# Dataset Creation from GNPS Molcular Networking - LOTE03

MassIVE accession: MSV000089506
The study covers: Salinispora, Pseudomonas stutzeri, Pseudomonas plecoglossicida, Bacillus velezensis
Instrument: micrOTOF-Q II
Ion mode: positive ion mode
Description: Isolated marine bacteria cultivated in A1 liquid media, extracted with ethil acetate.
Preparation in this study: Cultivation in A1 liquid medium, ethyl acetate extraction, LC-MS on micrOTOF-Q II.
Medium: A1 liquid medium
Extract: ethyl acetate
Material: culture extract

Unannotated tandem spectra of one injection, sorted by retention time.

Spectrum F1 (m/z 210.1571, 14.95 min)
- 91.048/739
- 93.060/380
- 96.074/493
- 97.060/455
- 98.057/470
- 105.067/689
- 107.079/877
- 112.071/370
- 113.052/615
- 115.052/999

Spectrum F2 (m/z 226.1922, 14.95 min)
- 91.053/580
- 93.063/999
- 95.081/816
- 96.079/507
- 107.067/500
- 109.097/404
- 114.051/360
- 115.046/735
- 131.080/529
- 140.114/426

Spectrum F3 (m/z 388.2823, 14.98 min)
- 335.248/450
- 337.239/352
- 352.255/418
- 353.238/999
- 354.260/875
- 355.237/343
- 369.221/500
- 370.265/665
- 371.256/893
- 372.256/438

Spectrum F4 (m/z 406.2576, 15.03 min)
- 105.067/236
- 335.246/241
- 337.250/361
- 353.257/527
- 354.275/603
- 356.293/999
- 370.277/360
- 371.265/248
- 374.303/302
- 388.293/259

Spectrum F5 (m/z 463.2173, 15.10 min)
- 105.068/191
- 286.093/193
- 300.104/249
- 325.113/208
- 383.235/220
- 412.311/999
- 425.251/239
- 446.172/293
- 447.187/193
- 461.277/268

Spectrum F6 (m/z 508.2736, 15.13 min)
- 100.068/999
- 102.083/781
- 120.039/619
- 273.116/603
- 277.120/695
- 330.090/533
- 353.250/649
- 359.167/568
- 371.258/533
- 506.305/730

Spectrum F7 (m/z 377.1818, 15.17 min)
- 107.077/523
- 120.035/825
- 295.259/395
- 314.177/646
- 331.112/548
- 340.211/506
- 341.238/999
- 343.172/442
- 357.248/574
- 375.208/684

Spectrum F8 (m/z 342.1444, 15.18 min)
- 262.069/93
- 264.227/140
- 265.228/102
- 277.080/142
- 291.185/133
- 296.138/999
- 309.194/111
- 323.150/111
- 326.193/95
- 342.143/726

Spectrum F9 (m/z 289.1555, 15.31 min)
- 94.061/68
- 95.078/70
- 96.075/93
- 104.046/311
- 105.033/401
- 112.110/74
- 132.043/999
- 133.048/82
- 140.105/831
- 150.052/133

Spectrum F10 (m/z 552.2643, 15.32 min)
- 278.151/136
- 345.154/999
- 346.158/132
- 353.238/188
- 363.156/241
- 400.186/129
- 449.199/253
- 518.221/196
- 536.301/165
- 550.223/172

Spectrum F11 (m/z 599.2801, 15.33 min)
- 105.060/160
- 289.104/162
- 311.141/999
- 312.133/278
- 318.090/188
- 337.147/195
- 346.106/236
- 434.131/188
- 566.211/215
- 597.244/162

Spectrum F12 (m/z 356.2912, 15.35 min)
- 105.067/82
- 107.077/68
- 120.047/52
- 297.198/54
- 321.245/76
- 322.180/160
- 338.256/52
- 339.208/999
- 340.197/759
- 341.192/109

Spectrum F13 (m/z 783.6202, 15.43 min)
- 337.163/267
- 356.287/894
- 374.304/999
- 379.126/263
- 386.237/708
- 392.311/231
- 403.266/327
- 404.253/297
- 426.227/203
- 766.588/218

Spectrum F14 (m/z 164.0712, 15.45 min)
- 91.046/136
- 94.028/189
- 103.068/34
- 105.064/999
- 106.071/268
- 108.029/143
- 118.019/109
- 121.064/181
- 149.105/98

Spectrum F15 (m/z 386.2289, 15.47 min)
- 105.063/615
- 264.231/437
- 282.238/387
- 324.250/649
- 341.226/472
- 353.247/752
- 367.205/634
- 369.203/390
- 371.249/999
- 386.233/392

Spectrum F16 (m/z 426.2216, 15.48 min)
- 105.069/67
- 107.076/54
- 291.120/53
- 353.255/127
- 355.259/81
- 371.244/76
- 388.254/62
- 407.221/60
- 409.242/67
- 426.223/999

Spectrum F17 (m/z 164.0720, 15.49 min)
- 103.060/141
- 104.055/189
- 105.068/999
- 106.065/207
- 108.921/70

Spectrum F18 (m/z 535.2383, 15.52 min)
- 155.071/242
- 260.136/123
- 277.127/360
- 327.144/199
- 345.153/999
- 363.168/397
- 364.186/128
- 431.196/155
- 516.241/140
- 517.247/106

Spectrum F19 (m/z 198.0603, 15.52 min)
- 91.047/596
- 95.072/461
- 97.055/394
- 100.064/893
- 114.047/307
- 115.052/999
- 121.098/500
- 123.051/403
- 142.067/346
- 149.109/403

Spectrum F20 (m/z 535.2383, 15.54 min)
- 155.065/282
- 259.116/116
- 277.128/325
- 327.131/115
- 331.204/105
- 345.155/999
- 363.173/326
- 364.158/134
- 380.117/118
- 431.184/96

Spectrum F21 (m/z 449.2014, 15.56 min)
- 95.081/579
- 107.086/769
- 268.261/999
- 286.098/618
- 311.137/565
- 315.181/500
- 329.118/565
- 415.187/519
- 430.294/855
- 447.232/500

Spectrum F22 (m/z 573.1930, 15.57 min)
- 297.074/5
- 315.076/12
- 383.110/17
- 401.115/12
- 436.161/5
- 437.194/7
- 469.138/11
- 487.145/9
- 571.552/6
- 573.193/999

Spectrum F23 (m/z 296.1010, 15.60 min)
- 95.044/74
- 96.071/75
- 105.066/95
- 108.036/97
- 122.058/103
- 123.063/82
- 130.059/85
- 131.075/90
- 132.042/122
- 296.097/999

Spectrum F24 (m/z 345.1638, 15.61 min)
- 107.081/408
- 120.040/233
- 293.214/246
- 309.173/650
- 310.158/488
- 311.215/275
- 325.166/322
- 327.171/999
- 328.152/419
- 329.216/608

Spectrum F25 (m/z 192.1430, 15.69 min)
- 91.048/533
- 92.048/28
- 100.075/53
- 103.050/29
- 105.065/63
- 106.064/18
- 109.058/19
- 118.060/21
- 119.047/999
- 120.048/142

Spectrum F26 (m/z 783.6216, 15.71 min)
- 321.254/122
- 339.268/199
- 340.272/98
- 356.293/792
- 357.296/435
- 358.302/169
- 374.303/999
- 375.308/650
- 376.310/217
- 392.314/83

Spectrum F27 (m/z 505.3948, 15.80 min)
- 116.105/128
- 337.255/267
- 338.261/109
- 354.279/443
- 355.265/593
- 356.263/128
- 372.289/999
- 373.294/222
- 390.299/495
- 391.296/92

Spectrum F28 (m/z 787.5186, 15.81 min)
- 257.208/192
- 258.209/41
- 339.100/48
- 384.166/58
- 398.230/999
- 399.225/171
- 400.203/71
- 401.227/52
- 402.236/46
- 441.176/50

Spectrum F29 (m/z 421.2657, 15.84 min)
- 105.064/161
- 132.042/999
- 150.054/160
- 331.177/497
- 332.169/276
- 333.167/132
- 353.248/233
- 371.251/178
- 403.263/272
- 404.257/183

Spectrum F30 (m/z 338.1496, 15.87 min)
- 105.065/179
- 275.112/101
- 285.118/125
- 301.053/132
- 303.101/217
- 319.068/516
- 319.187/120
- 320.067/131
- 321.121/497
- 338.151/999

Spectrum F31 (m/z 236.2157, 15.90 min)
- 91.045/160
- 95.079/78
- 96.075/999
- 98.055/208
- 105.070/107
- 109.099/109
- 112.073/274
- 119.081/72
- 121.100/84
- 124.077/204

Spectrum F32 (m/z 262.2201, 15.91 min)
- 103.048/170
- 104.047/999
- 105.059/252
- 109.050/898
- 110.054/191
- 114.083/133
- 117.052/310
- 118.057/119
- 122.054/345
- 123.063/145

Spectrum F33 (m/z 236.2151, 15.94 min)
- 95.070/186
- 96.075/999
- 98.057/365
- 100.071/193
- 107.077/169
- 109.098/141
- 110.056/292
- 112.073/433
- 124.076/334
- 152.108/159

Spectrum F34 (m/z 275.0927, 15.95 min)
- 97.027/33
- 107.056/33
- 109.042/39
- 115.057/36
- 120.055/41
- 128.079/40
- 178.126/34
- 273.080/179
- 273.193/39
- 275.093/999

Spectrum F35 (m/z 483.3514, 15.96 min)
- 91.046/547
- 117.082/463
- 285.090/531
- 327.120/999
- 345.130/936
- 346.158/557
- 348.087/552
- 351.101/621
- 467.268/473
- 481.295/641

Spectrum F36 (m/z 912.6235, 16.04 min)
- 298.215/310
- 313.228/304
- 337.257/239
- 374.214/248
- 375.235/298
- 411.293/236
- 445.284/258
- 524.341/999
- 525.375/251
- 777.934/292

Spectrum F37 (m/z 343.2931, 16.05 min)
- 95.076/460
- 105.069/999
- 123.041/340
- 263.215/419
- 273.163/348
- 298.236/569
- 308.225/838
- 309.193/501
- 324.181/483
- 325.179/348

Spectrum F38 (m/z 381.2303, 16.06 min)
- 103.055/70
- 105.070/105
- 106.066/31
- 122.064/30
- 278.205/31
- 344.101/28
- 361.248/28
- 362.261/43
- 364.226/35
- 381.234/999

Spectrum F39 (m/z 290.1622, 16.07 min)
- 95.081/85
- 104.013/133
- 105.071/75
- 106.082/87
- 107.087/43
- 273.201/81
- 273.299/32
- 274.184/42
- 275.072/78
- 288.288/999

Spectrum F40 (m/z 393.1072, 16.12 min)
- 309.257/202
- 310.260/994
- 311.265/162
- 338.256/307
- 355.266/194
- 356.266/999
- 357.269/166
- 374.278/503
- 375.279/118
- 391.303/431

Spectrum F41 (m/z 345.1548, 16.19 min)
- 105.065/641
- 263.201/328
- 275.198/333
- 281.222/333
- 293.224/502
- 298.238/999
- 309.193/358
- 310.169/358
- 327.117/388
- 328.167/572

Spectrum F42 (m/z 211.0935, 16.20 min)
- 98.056/51
- 113.058/32
- 114.041/68
- 115.052/999
- 116.055/129
- 124.096/30
- 129.042/32
- 140.049/110
- 141.062/37
- 211.095/39

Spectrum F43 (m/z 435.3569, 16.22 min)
- 274.180/167
- 292.192/466
- 309.252/248
- 310.259/112
- 337.247/110
- 355.261/407
- 373.274/447
- 374.281/107
- 390.300/999
- 391.304/180

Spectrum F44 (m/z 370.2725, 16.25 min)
- 100.075/127
- 276.264/224
- 308.282/150
- 318.287/221
- 335.235/188
- 336.280/206
- 352.256/303
- 353.093/125
- 353.271/245
- 370.272/999

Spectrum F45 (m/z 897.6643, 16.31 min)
- 339.264/172
- 396.282/176
- 397.293/234
- 413.315/238
- 414.314/300
- 431.329/227
- 432.333/234
- 449.341/640
- 450.339/999
- 451.346/219

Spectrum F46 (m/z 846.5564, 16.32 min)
- 257.207/69
- 258.213/59
- 337.162/20
- 380.214/74
- 381.228/30
- 398.229/999
- 399.233/496
- 400.235/102
- 401.227/17
- 449.328/18

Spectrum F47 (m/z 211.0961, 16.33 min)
- 115.051/999
- 116.053/135
- 139.053/63
- 140.049/320
- 141.053/83
- 142.064/61
- 167.062/45
- 168.071/67
- 169.077/132
- 211.097/64

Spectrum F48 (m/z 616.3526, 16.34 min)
- 95.079/60
- 97.020/33
- 109.100/113
- 257.208/429
- 258.210/67
- 275.218/999
- 276.222/133
- 277.099/20
- 277.219/22
- 325.110/40

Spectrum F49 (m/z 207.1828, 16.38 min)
- 91.048/246
- 93.063/113
- 103.050/330
- 105.067/999
- 106.076/70
- 107.083/144
- 109.091/63
- 115.050/361
- 122.097/84
- 140.047/69

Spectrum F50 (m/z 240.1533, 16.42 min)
- 91.048/139
- 92.051/12
- 103.052/195
- 104.056/20
- 105.067/999
- 106.070/81
- 122.094/73
- 123.100/13

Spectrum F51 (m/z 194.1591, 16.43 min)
- 91.036/325
- 93.053/145
- 94.062/129
- 103.049/81
- 104.048/660
- 106.061/236
- 109.052/999
- 117.056/75
- 120.079/135
- 122.058/302

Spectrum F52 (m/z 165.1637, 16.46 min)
- 91.042/179
- 94.046/114
- 98.003/80
- 103.049/120
- 105.068/999
- 106.062/133
- 109.078/108
- 133.077/114

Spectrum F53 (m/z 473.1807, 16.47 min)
- 280.124/44
- 314.130/999
- 315.131/188
- 342.115/223
- 381.307/67
- 400.319/44
- 431.266/66
- 454.207/50
- 455.335/49
- 471.289/100

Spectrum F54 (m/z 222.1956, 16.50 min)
- 91.043/228
- 94.058/182
- 96.073/999
- 97.075/160
- 98.054/223
- 106.069/87
- 110.088/78
- 122.082/73
- 124.078/266
- 194.191/92

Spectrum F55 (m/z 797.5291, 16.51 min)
- 124.076/845
- 222.182/842
- 240.199/620
- 355.261/993
- 389.247/947
- 390.292/999
- 391.163/575
- 391.286/816
- 411.223/744
- 412.244/692

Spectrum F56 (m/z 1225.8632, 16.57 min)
- 355.264/662
- 356.266/166
- 373.274/812
- 374.277/245
- 375.276/34
- 391.287/32
- 817.580/999
- 818.586/531
- 819.587/159
- 820.585/40

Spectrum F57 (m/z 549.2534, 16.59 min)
- 105.068/129
- 120.043/999
- 138.055/132
- 355.267/769
- 356.263/439
- 359.169/108
- 373.268/346
- 374.279/267
- 375.277/161
- 549.249/163

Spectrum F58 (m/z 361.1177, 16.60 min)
- 105.068/36
- 120.042/306
- 130.061/27
- 154.071/72
- 214.094/30
- 242.073/33
- 300.121/35
- 310.173/31
- 359.241/32
- 361.119/999

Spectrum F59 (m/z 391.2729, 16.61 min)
- 105.067/128
- 119.083/63
- 319.238/109
- 337.251/287
- 338.253/85
- 354.274/493
- 355.265/999
- 356.264/248
- 372.290/134
- 373.272/131

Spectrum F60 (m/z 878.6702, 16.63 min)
- 355.262/773
- 364.305/704
- 381.316/997
- 382.316/999
- 400.329/650
- 418.341/493
- 470.386/773
- 471.386/729
- 862.647/801
- 863.645/788

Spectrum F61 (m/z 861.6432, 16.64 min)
- 363.302/158
- 364.313/196
- 381.312/258
- 382.317/254
- 399.328/224
- 400.326/325
- 417.327/209
- 418.337/209
- 454.357/999
- 455.357/508

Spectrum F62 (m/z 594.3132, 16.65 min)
- 273.144/80
- 355.254/77
- 359.166/335
- 363.158/88
- 373.271/135
- 377.182/178
- 424.185/74
- 445.214/108
- 463.217/128
- 594.308/999

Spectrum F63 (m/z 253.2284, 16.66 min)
- 91.046/999
- 92.051/124
- 95.075/397
- 97.060/176
- 103.050/389
- 105.068/322
- 107.075/255
- 109.092/223
- 116.105/226
- 136.070/136

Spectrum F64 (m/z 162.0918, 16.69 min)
- 91.042/106
- 93.085/58
- 102.914/106
- 103.056/102
- 105.067/999
- 118.063/150
- 119.084/91
- 120.041/95
- 121.061/91

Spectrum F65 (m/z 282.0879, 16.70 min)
- 91.047/448
- 95.080/329
- 98.985/299
- 105.068/479
- 108.045/700
- 109.051/999
- 121.100/432
- 135.051/407
- 199.000/299
- 264.100/402

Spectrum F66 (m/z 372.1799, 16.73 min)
- 105.063/55
- 120.043/127
- 132.045/124
- 298.232/80
- 319.242/77
- 337.224/60
- 354.167/186
- 355.260/999
- 356.266/219
- 372.181/457

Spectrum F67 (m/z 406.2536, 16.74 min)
- 95.087/51
- 120.041/29
- 290.172/74
- 337.254/97
- 354.268/221
- 355.276/69
- 358.142/27
- 372.288/66
- 390.263/32
- 406.257/999

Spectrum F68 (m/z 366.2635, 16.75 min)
- 105.066/920
- 258.079/410
- 275.182/431
- 291.109/439
- 293.080/719
- 304.153/374
- 331.164/381
- 347.092/999
- 348.260/525
- 349.183/719

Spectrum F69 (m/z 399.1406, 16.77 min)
- 93.069/405
- 98.092/362
- 105.066/999
- 109.113/396
- 115.012/328
- 132.045/382
- 277.068/352
- 296.105/623
- 311.165/333
- 382.167/415

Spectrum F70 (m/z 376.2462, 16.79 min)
- 95.080/999
- 105.064/568
- 120.044/833
- 328.060/462
- 340.195/416
- 356.260/829
- 357.250/666
- 358.237/719
- 359.224/382
- 374.252/405

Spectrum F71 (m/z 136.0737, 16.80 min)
- 91.047/999
- 91.917/68
- 92.043/228
- 120.034/234
- 136.070/137

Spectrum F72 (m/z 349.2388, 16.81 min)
- 91.050/742
- 92.045/506
- 98.067/587
- 270.242/479
- 271.206/594
- 315.178/769
- 330.246/655
- 332.225/999
- 347.102/479
- 347.201/729

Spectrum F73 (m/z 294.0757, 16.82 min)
- 95.074/382
- 105.070/350
- 107.053/252
- 109.098/149
- 118.065/179
- 121.089/146
- 275.210/629
- 276.071/999
- 277.065/234
- 278.210/133

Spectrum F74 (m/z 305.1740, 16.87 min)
- 91.055/86
- 95.082/114
- 96.077/137
- 105.058/128
- 107.085/93
- 264.088/183
- 286.141/104
- 287.200/236
- 289.189/128
- 305.172/999

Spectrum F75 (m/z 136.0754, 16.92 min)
- 83.850/135
- 91.052/999
- 92.045/304
- 92.430/63
- 120.049/637
- 127.375/53

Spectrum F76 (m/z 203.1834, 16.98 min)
- 91.048/452
- 95.076/413
- 102.083/262
- 103.058/301
- 103.118/268
- 105.068/318
- 109.096/234
- 115.047/804
- 116.100/999
- 144.064/257

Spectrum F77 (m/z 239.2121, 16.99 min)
- 91.047/715
- 95.079/930
- 97.067/243
- 105.066/999
- 107.085/465
- 109.100/686
- 119.081/388
- 121.099/236
- 123.110/344
- 133.101/239

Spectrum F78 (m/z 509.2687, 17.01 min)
- 120.077/555
- 136.072/280
- 283.142/355
- 311.140/999
- 312.134/262
- 346.209/319
- 362.201/171
- 365.191/155
- 410.213/688
- 411.218/251

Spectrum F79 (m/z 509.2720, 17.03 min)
- 120.076/570
- 136.074/263
- 263.141/118
- 283.144/477
- 301.198/162
- 311.136/999
- 312.135/168
- 346.211/298
- 362.208/157
- 410.207/420

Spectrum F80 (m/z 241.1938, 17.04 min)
- 91.051/977
- 93.063/369
- 95.079/750
- 103.055/286
- 105.066/999
- 109.083/279
- 119.085/337
- 123.107/195
- 133.100/303
- 149.135/247

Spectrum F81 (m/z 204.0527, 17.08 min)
- 92.043/127
- 102.083/63
- 103.054/184
- 105.064/503
- 106.078/48
- 109.103/28
- 110.984/117
- 120.042/999
- 121.045/101
- 122.095/77

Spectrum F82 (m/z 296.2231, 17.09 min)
- 91.048/524
- 95.078/999
- 105.069/205
- 107.044/577
- 109.099/238
- 117.068/324
- 121.094/219
- 131.087/163
- 261.180/261
- 282.058/180

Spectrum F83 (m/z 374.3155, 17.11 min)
- 100.072/66
- 105.068/76
- 107.084/90
- 119.084/50
- 121.098/39
- 321.256/168
- 339.269/366
- 340.268/102
- 356.295/999
- 357.297/304

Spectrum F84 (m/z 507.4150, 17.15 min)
- 100.072/34
- 107.084/49
- 116.104/182
- 119.083/34
- 321.258/49
- 339.267/190
- 340.275/50
- 356.294/999
- 357.297/245
- 374.304/74

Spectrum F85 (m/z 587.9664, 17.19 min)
- 100.072/39
- 105.066/32
- 107.081/41
- 321.256/47
- 339.268/140
- 356.295/999
- 357.297/269
- 358.301/35
- 374.305/224
- 375.311/80

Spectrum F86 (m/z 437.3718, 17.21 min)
- 98.092/107
- 107.078/76
- 305.216/84
- 356.298/79
- 363.315/90
- 378.309/999
- 379.318/274
- 380.332/573
- 381.321/80
- 419.242/82

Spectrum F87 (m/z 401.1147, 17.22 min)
- 91.046/65
- 262.064/93
- 263.084/440
- 281.093/999
- 282.102/79
- 298.092/117
- 356.280/124
- 381.307/102
- 382.284/68
- 399.341/105

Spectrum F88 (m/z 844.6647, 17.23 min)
- 356.294/287
- 381.314/999
- 382.318/708
- 399.326/644
- 400.330/735
- 417.337/719
- 418.336/567
- 453.364/365
- 455.238/399
- 456.169/325

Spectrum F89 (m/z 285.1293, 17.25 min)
- 91.046/86
- 95.057/101
- 103.048/82
- 104.048/144
- 105.029/567
- 116.107/82
- 130.059/140
- 132.043/999
- 150.054/163
- 268.273/103

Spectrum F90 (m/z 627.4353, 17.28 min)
- 120.044/999
- 121.048/61
- 138.055/110
- 277.084/55
- 356.297/159
- 357.304/61
- 434.150/72
- 474.229/51
- 490.145/61
- 625.355/63

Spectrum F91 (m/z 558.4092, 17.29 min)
- 291.212/156
- 337.252/338
- 354.278/999
- 355.278/599
- 356.280/189
- 372.289/906
- 373.291/236
- 390.302/158
- 541.400/271
- 558.417/229

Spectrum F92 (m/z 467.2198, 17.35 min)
- 320.151/55
- 331.168/927
- 332.170/162
- 333.164/64
- 339.266/76
- 414.300/999
- 415.303/243
- 416.299/48
- 432.310/144
- 467.222/62

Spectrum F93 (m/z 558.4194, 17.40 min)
- 117.086/275
- 291.217/490
- 309.239/263
- 349.249/299
- 367.269/212
- 414.305/118
- 541.393/999
- 542.399/340
- 556.302/140
- 558.422/624

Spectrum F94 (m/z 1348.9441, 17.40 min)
- 414.299/999
- 415.302/329
- 432.309/629
- 433.315/183
- 450.321/823
- 451.325/233
- 899.634/766
- 900.635/465
- 901.633/121
- 902.660/63

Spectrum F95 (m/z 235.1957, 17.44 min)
- 91.047/634
- 94.013/999
- 100.080/711
- 101.046/610
- 105.039/917
- 111.112/307
- 123.065/268
- 161.100/396
- 179.125/260
- 219.139/268

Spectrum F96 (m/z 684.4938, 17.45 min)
- 235.190/36
- 321.256/44
- 339.269/67
- 414.300/999
- 415.302/296
- 416.301/49
- 432.310/515
- 433.311/194
- 450.319/478
- 451.327/146

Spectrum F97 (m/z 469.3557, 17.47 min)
- 105.050/226
- 235.184/406
- 236.177/194
- 363.317/172
- 381.316/674
- 382.320/322
- 399.326/492
- 414.298/999
- 415.307/416
- 417.335/169

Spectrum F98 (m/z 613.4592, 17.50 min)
- 271.220/659
- 342.286/873
- 343.251/896
- 374.299/807
- 379.126/681
- 381.161/710
- 475.174/688
- 478.186/755
- 593.300/999
- 611.281/696

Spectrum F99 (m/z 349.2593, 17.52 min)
- 92.044/259
- 105.047/404
- 115.062/268
- 119.055/226
- 121.040/262
- 161.121/207
- 235.184/259
- 287.213/349
- 330.156/298
- 347.240/999

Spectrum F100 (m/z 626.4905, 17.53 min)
- 271.218/135
- 339.271/155
- 356.300/664
- 357.299/342
- 374.301/999
- 375.311/307
- 391.294/143
- 392.310/218
- 393.307/135
- 608.234/146

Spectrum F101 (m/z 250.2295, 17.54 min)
- 91.048/856
- 92.052/205
- 95.079/199
- 96.077/999
- 97.087/163
- 109.094/236
- 112.073/381
- 116.112/274
- 124.067/183
- 136.075/455

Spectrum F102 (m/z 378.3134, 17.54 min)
- 91.049/34
- 93.063/27
- 98.089/120
- 259.102/24
- 341.232/53
- 342.274/123
- 343.285/32
- 358.291/25
- 376.297/74
- 378.310/999

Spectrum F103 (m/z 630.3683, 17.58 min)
- 95.086/36
- 97.022/39
- 109.099/31
- 271.225/519
- 272.229/97
- 273.214/19
- 289.237/999
- 290.238/223
- 291.238/23
- 412.247/16

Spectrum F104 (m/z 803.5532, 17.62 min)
- 271.226/189
- 272.228/58
- 394.235/85
- 395.237/25
- 412.245/999
- 413.251/369
- 414.293/351
- 415.295/67
- 455.320/15

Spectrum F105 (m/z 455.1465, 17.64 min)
- 105.066/511
- 356.289/330
- 357.298/504
- 401.125/292
- 414.296/999
- 415.303/370
- 419.113/407
- 420.120/279
- 437.132/939
- 438.152/312

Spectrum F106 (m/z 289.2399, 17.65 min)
- 91.048/623
- 97.100/431
- 105.063/321
- 115.062/532
- 119.089/247
- 135.073/293
- 271.205/321
- 273.197/999
- 274.182/312
- 287.171/678

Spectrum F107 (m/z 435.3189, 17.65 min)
- 105.073/33
- 321.253/54
- 339.269/155
- 340.260/28
- 356.293/999
- 357.297/136
- 374.306/55
- 375.315/21
- 392.316/44
- 415.283/20

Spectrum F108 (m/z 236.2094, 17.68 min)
- 91.046/224
- 93.056/198
- 96.069/999
- 98.075/246
- 100.076/433
- 105.063/203
- 125.016/278
- 132.069/240
- 166.122/230
- 195.209/198

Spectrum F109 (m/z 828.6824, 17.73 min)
- 339.270/90
- 356.296/422
- 357.299/247
- 374.311/64
- 375.304/47
- 392.314/420
- 393.322/255
- 437.372/999
- 438.379/673
- 439.375/145

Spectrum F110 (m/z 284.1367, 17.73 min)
- 91.048/622
- 104.045/257
- 105.061/643
- 107.079/175
- 115.053/253
- 128.055/295
- 129.061/376
- 148.034/190
- 248.097/274
- 266.119/999

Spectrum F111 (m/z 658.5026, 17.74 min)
- 107.085/31
- 321.260/54
- 339.271/129
- 356.295/999
- 357.298/280
- 358.303/39
- 374.305/417
- 375.305/114
- 392.316/471
- 393.317/133

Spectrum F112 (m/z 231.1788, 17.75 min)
- 91.049/80
- 95.086/58
- 100.072/220
- 103.048/58
- 105.058/51
- 107.058/51
- 109.099/58
- 114.090/109
- 116.101/999
- 117.108/56

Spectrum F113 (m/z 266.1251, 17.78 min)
- 93.060/75
- 95.077/85
- 105.062/132
- 107.081/307
- 110.093/79
- 118.068/77
- 131.089/102
- 175.175/94
- 248.001/75
- 264.113/999

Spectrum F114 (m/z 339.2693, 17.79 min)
- 100.073/134
- 105.073/251
- 273.191/125
- 295.175/92
- 297.230/176
- 302.202/137
- 321.248/540
- 322.254/171
- 324.129/100
- 339.271/999

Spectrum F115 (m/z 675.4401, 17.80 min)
- 266.114/212
- 284.128/999
- 285.130/255
- 286.122/52
- 339.271/46
- 356.294/253
- 357.302/47
- 374.309/138
- 392.318/115
- 673.238/52

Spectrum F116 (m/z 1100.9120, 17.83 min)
- 282.280/10
- 300.288/35
- 318.300/999
- 319.304/194
- 320.303/18
- 709.609/420
- 710.612/199
- 711.612/50

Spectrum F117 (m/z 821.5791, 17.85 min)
- 297.089/140
- 318.288/330
- 356.296/150
- 392.314/140
- 430.273/999
- 431.135/127
- 431.267/741
- 432.241/267
- 433.082/135
- 433.271/794

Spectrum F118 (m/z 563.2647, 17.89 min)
- 105.074/758
- 267.103/737
- 315.112/693
- 356.292/999
- 370.075/795
- 398.091/554
- 426.114/780
- 456.136/802
- 547.232/612
- 561.135/904
